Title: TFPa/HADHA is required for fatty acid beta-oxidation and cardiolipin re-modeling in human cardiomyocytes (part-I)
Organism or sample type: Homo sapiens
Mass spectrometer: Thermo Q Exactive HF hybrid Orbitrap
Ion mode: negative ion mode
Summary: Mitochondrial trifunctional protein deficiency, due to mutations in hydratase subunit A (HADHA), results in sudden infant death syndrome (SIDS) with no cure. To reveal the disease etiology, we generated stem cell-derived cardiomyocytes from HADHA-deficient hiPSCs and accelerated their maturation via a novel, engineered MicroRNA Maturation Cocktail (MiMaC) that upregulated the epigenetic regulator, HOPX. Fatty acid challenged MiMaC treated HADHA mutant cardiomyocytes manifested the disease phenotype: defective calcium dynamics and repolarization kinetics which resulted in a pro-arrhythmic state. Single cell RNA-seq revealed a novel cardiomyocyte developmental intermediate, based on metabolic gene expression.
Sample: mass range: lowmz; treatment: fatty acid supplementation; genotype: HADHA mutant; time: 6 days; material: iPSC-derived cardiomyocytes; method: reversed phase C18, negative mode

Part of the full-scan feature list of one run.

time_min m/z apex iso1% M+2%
12.44 120.9953 1.2e5 - -
12.45 119.9458 7.6e5 - -
12.45 339.2328 3.3e5 - -
12.45 199.1698 2.6e5 - -
12.45 379.1975 2.5e5 - -
12.45 228.2048 1.4e5 - -
12.45 229.1443 1.2e5 - -
12.46 241.1079 3.7e5 - -
12.46 317.1606 3.2e5 - -
12.46 297.2436 3.2e5 - -
12.46 347.1713 2.3e5 - -
12.46 297.1529 2.2e5 - -
12.46 291.1450 2.1e5 - -
12.46 319.1398 1.9e5 - -
12.46 315.1451 1.8e5 - -
12.46 375.1661 1.2e5 - -
12.47 299.1499 1.7e5 - -
12.47 173.0812 1.4e5 - -
12.47 212.9258 1.8e5 - -
12.47 139.0753 1.2e5 - -
12.47 233.1545 1.2e5 - -
12.48 257.2393 1.5e5 - -
12.48 288.0668 1.2e5 - -
12.48 493.2656 1.1e5 - -
12.49 123.0109 2.1e5 - -
12.49 435.2236 1.6e5 - -
12.49 312.1721 1.5e5 - -
12.49 138.0185 1.3e5 - -
12.50 281.2486 8.9e5 - -
12.50 134.0461 7.9e5 - -
12.50 269.2487 5.0e5 - -
12.50 417.3223 3.3e5 - -
12.50 151.0390 3.3e5 - -
12.50 294.1794 3.0e5 - -
12.50 305.1606 2.7e5 - -
12.50 129.0545 2.2e5 - -
12.50 337.2362 2.1e5 - -
12.50 405.2130 1.7e5 - -
12.50 157.0861 1.7e5 - -
12.50 213.9633 1.6e5 - -
12.50 236.0961 1.3e5 - -
12.50 255.1965 1.3e5 - -
12.50 247.1186 1.3e5 - -
12.50 311.1351 1.2e5 - -
12.50 137.0597 1.2e5 - -
12.50 255.0873 1.2e5 - -
12.51 286.1117 1.0e6 - -
12.51 239.0955 7.2e5 - -
12.51 290.9688 6.1e5 - -
12.51 259.1188 3.3e5 - -
12.51 285.2707 2.8e5 - -
12.51 391.1977 2.7e5 - -
12.51 185.0812 2.5e5 - -
12.51 217.0282 2.4e5 - -
12.51 419.2291 2.1e5 - -
12.51 375.2024 2.0e5 - -
12.51 389.1820 1.5e5 - -
12.51 225.1128 1.5e5 - -
12.51 329.1611 1.4e5 - -
12.51 271.1188 1.2e5 - -
12.51 157.0109 1.2e5 - -
12.51 257.1030 1.2e5 - -
12.51 113.0596 3.4e5 - -
12.51 243.1236 2.3e5 - -
12.51 100.9136 1.9e5 - -
12.51 473.2178 1.2e5 - -
12.52 301.2174 1.6e5 - -
12.52 231.1236 1.2e5 - -
12.53 212.0144 3.1e5 16 -
12.53 321.1555 2.8e5 - -
12.54 349.1868 1.2e5 - -
12.54 335.1713 1.5e5 - -
12.56 289.1293 2.0e5 - -
12.56 297.2798 1.9e5 - -
12.56 395.1924 1.9e5 - -
12.56 345.1555 1.7e5 - -
12.56 238.9320 1.6e5 - -
12.57 227.2014 7.8e5 - -
12.57 171.1381 6.8e5 - -
12.57 136.8905 6.8e5 - -
12.57 387.9561 6.8e5 - -
12.57 259.9007 5.8e5 - -
12.57 161.9126 4.8e5 - -
12.57 185.9105 4.5e5 - -
12.57 257.9473 3.4e5 - -
12.57 286.0000 3.3e5 - -
12.57 409.2912 3.2e5 - -
12.57 311.2956 3.1e5 - -
12.57 473.2829 3.1e5 - -
12.57 198.8637 2.8e5 - -
12.57 365.2673 2.8e5 - -
12.57 244.9528 2.7e5 - -
12.57 256.9063 2.5e5 - -
12.57 115.0752 2.4e5 - -
12.57 202.0296 2.2e5 - -
12.57 326.1876 2.1e5 - -
12.57 329.1759 1.9e5 - -
12.57 405.2130 1.8e5 - -
12.57 213.1491 1.7e5 - -
12.57 129.0181 1.4e5 - -
12.57 201.8585 5.8e5 - -
12.57 202.8570 1.8e5 - -
12.57 274.1815 1.8e5 - -
12.57 417.2133 1.5e5 - -
12.57 335.0513 1.3e5 - -
12.57 155.8648 1.3e5 - -
12.57 169.0861 1.3e5 - -
12.57 150.8885 1.3e5 - -
12.57 111.0439 1.2e5 - -
12.57 183.1019 1.2e5 - -
12.59 117.9179 4.1e5 - -
12.60 100.9362 2.9e5 - -
12.60 118.9256 1.4e5 - -
12.60 228.9806 2.4e5 - -
12.60 290.0287 1.8e5 - -
12.60 277.1292 1.4e5 - -
12.61 286.0363 4.5e5 - -
12.61 388.9569 2.8e5 - -
12.61 201.9933 2.4e5 - -
12.61 435.3331 2.3e5 - -
12.61 370.2440 1.5e5 - -
12.61 185.9618 1.5e5 - -
12.61 241.9583 1.4e5 - -
12.62 143.1067 1.8e5 - -
12.62 244.0043 1.4e5 - -
12.63 160.9785 7.1e5 - -
12.63 159.0103 4.3e5 - -
12.63 100.9504 3.9e5 - -
12.63 226.0902 3.8e5 - -
12.63 158.9684 3.3e5 - -
12.63 201.9569 3.3e5 - -
12.63 132.9223 2.3e5 - -
12.63 473.2827 2.2e5 - -
12.63 303.1451 2.1e5 - -
12.63 819.6412 1.6e5 - -
12.63 201.0248 1.5e5 - -
12.63 202.9390 1.3e5 - -
12.63 313.1653 1.2e5 - -
12.63 439.2837 1.2e5 - -
12.63 113.9250 2.1e5 - -
12.63 118.9230 1.7e5 - -
12.63 369.9976 1.5e5 - -
12.64 273.9788 9.5e5 7 -
12.64 420.3230 5.3e5 - -
12.64 100.9292 3.1e5 - -
12.64 158.8914 2.8e5 - -
12.64 135.8937 2.7e5 - -
12.64 153.8676 2.3e5 - -
12.64 436.0737 1.8e5 - -
12.64 379.2687 1.6e5 - -
12.64 198.9411 1.6e5 - -
12.64 261.1344 1.3e5 - -
12.64 450.0896 1.2e5 - -
12.64 233.1028 1.2e5 - -
12.64 195.1020 1.2e5 - -
12.64 465.2332 1.2e5 - -
12.64 242.9056 1.2e5 - -
12.64 244.0407 1.1e5 - -
12.65 216.9336 9.3e5 - -
12.65 134.0461 8.6e5 - -
12.65 159.0652 3.6e5 - -
12.65 245.9836 2.5e5 - -
12.65 287.1143 1.9e5 - -
12.65 217.9331 1.8e5 - -
12.65 111.0188 1.6e5 - -
12.65 199.8505 1.6e5 - -
12.65 260.8992 1.6e5 - -
12.65 450.3151 1.4e5 - -
12.65 158.9820 4.1e5 - -
12.65 159.9382 2.7e5 - -
12.65 274.0151 2.2e5 - -
12.65 187.0968 1.9e5 - -
12.65 212.9271 1.5e5 - -
12.65 146.0238 1.2e5 - -
12.65 274.8932 1.1e5 - -
12.66 158.9669 4.2e5 - -
12.66 102.9366 3.8e5 - -
12.66 100.9287 3.0e5 - -
12.66 379.2799 1.6e5 - -
12.67 140.9639 1.8e5 - -
12.67 174.9696 1.8e5 - -
12.67 115.0388 1.2e5 - -
12.68 134.0461 1.0e6 6 -
12.68 174.9332 3.5e5 - -
12.68 173.0812 1.6e5 - -
12.69 272.0961 4.5e5 27 -
12.69 158.9837 3.9e5 - -
12.69 341.9406 3.5e5 - -
12.69 595.0481 3.5e5 46 -
12.69 218.9307 3.4e5 - -
12.69 132.9662 2.9e5 - -
12.69 145.0496 2.7e5 - -
12.69 159.0127 2.6e5 - -
12.69 100.9364 2.5e5 - -
12.69 128.0342 2.4e5 - -
12.69 142.9431 2.3e5 - -
12.69 100.9516 2.2e5 - -
12.69 407.2835 2.1e5 - -
12.69 175.0605 1.6e5 - -
12.69 398.8990 1.3e5 - -
12.69 301.9117 1.3e5 - -
12.69 212.1324 6.3e5 - -
12.69 344.1354 4.8e5 13 -
12.69 166.0321 4.3e5 - -
12.69 256.9735 3.7e5 - -
12.69 118.0398 3.1e5 - -
12.69 159.9852 2.2e5 - -
12.69 254.9578 2.2e5 - -
12.69 302.0886 2.1e5 - -
12.69 255.0727 2.0e5 - -
12.69 118.9683 1.6e5 - -
12.69 173.0060 1.6e5 - -
12.69 260.0596 1.5e5 - -
12.69 130.9506 1.5e5 - -
12.69 341.1089 1.3e5 - -
12.69 185.0421 1.2e5 - -
12.70 157.0109 7.9e5 - -
12.70 142.9950 7.8e5 - -
12.70 226.9626 7.0e5 - -
12.70 102.9556 3.6e5 - -
12.70 154.9952 3.2e5 - -
12.70 170.0062 3.0e5 - -
12.70 308.9661 2.8e5 - -
12.70 266.9631 2.1e5 - -
12.70 155.0007 2.0e5 - -
12.70 212.0139 2.0e5 - -
12.70 104.9526 1.4e5 - -
12.71 412.9669 1.1e6 - -
12.71 508.9854 9.7e5 - -
12.71 387.0264 6.9e5 - -
12.71 240.9784 6.3e5 - -
12.71 202.9867 5.2e5 - -
12.71 455.0139 5.1e5 - -
12.71 129.9746 4.0e5 - -
12.71 334.9505 3.5e5 - -
12.71 201.0249 3.4e5 - -
12.71 125.0420 2.9e5 - -
12.71 413.0032 2.8e5 - -
12.71 370.9517 2.3e5 - -
12.71 390.9695 2.3e5 - -
12.71 348.9664 1.6e5 - -
12.71 322.9817 1.6e5 - -
12.71 188.9710 1.5e5 - -
12.72 277.0282 5.4e5 - -
12.72 291.0439 5.1e5 - -
12.72 316.9850 4.2e5 - -
12.72 156.9899 3.9e5 - -
12.72 220.9599 3.7e5 - -
12.72 398.9875 3.1e5 - -
12.72 466.9746 3.1e5 - -
12.72 299.0061 3.0e5 - -
12.72 331.0001 3.0e5 - -
12.72 384.9718 2.8e5 - -
12.72 174.9539 2.2e5 - -
12.72 166.9929 1.9e5 - -
12.72 302.9630 1.9e5 - -
12.72 452.9564 1.8e5 - -
12.72 480.9906 1.8e5 - -
12.72 248.9969 1.7e5 - -
12.72 185.0462 1.5e5 - -
12.72 116.9332 1.0e6 - -
12.73 123.9009 4.8e5 - -
12.73 316.1041 4.4e5 - -
12.73 125.8988 1.9e5 - -
12.73 546.9629 1.4e5 - -
12.74 359.1535 2.0e5 - -
12.74 256.0829 1.4e5 - -
12.74 393.2956 1.4e5 - -
12.74 171.0666 1.2e5 - -
12.76 298.1300 1.8e5 - -
12.77 282.9482 1.7e5 - -
12.77 364.9516 1.4e5 - -
12.77 200.8584 5.2e5 - -
12.77 200.9446 1.6e5 - -
12.77 329.0208 1.3e5 - -
12.77 135.9440 1.2e5 - -
12.78 283.9688 4.2e5 - -
12.78 119.0239 2.5e5 - -
12.78 431.1927 1.8e5 18 -
12.78 212.0966 1.2e5 - -
12.79 134.8935 7.5e5 - -
12.79 411.0238 1.3e5 - -
12.79 201.8587 1.2e5 - -
12.79 141.0462 1.2e5 - -
12.80 211.2264 1.5e5 - -
12.80 212.9279 1.4e5 - -
12.80 212.1341 4.9e5 - -
12.80 198.8965 3.3e5 - -
12.80 365.9374 1.6e5 - -
12.80 396.9718 1.3e5 - -
12.82 122.0348 1.6e5 - -
12.82 215.8962 1.2e5 - -
12.82 212.1002 1.2e5 - -
12.83 212.0523 1.2e5 - -
12.84 270.9428 1.5e5 - -
12.85 492.9912 1.1e5 - -
12.86 141.0184 1.6e5 - -
12.88 212.1307 7.4e5 11 -
12.88 211.2267 1.4e5 - -
12.93 212.1278 5.0e5 - -
12.93 120.0555 3.9e5 6 -
12.94 118.0399 4.1e5 - -
